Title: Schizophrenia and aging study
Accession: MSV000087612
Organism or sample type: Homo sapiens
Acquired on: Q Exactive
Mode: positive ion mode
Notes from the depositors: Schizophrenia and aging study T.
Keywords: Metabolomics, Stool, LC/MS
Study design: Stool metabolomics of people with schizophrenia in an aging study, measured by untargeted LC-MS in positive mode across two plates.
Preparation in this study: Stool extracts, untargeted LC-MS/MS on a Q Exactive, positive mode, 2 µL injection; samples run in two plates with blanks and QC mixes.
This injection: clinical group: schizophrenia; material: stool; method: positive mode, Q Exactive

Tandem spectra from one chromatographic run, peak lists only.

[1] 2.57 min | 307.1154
307.1151:999 126.1279:135 90.9766:133 86.0965:84 70.0654:76 155.0540:57 204.9689:51 74.0238:51 144.0833:51 171.1441:50

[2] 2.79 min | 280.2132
280.2129:999 113.0821:101 82.9450:72 216.9504:58 90.9764:52 101.0597:45 235.1076:43 149.0229:42 84.9597:42 168.1376:41

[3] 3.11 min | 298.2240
298.2236:999 91.8884:175 186.1489:94 119.0311:76 133.0861:74 113.0820:73 89.0597:64 158.9454:62 187.1395:61 90.8852:60

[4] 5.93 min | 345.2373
345.2375:999 119.0857:14 60.0448:9 95.0854:9 81.0699:7 199.0744:5

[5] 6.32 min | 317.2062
317.2060:999 99.0440:133 95.0854:116 97.0648:103 109.1012:93 113.0598:87 123.0805:73 115.0756:70 308.1796:59 171.1690:58
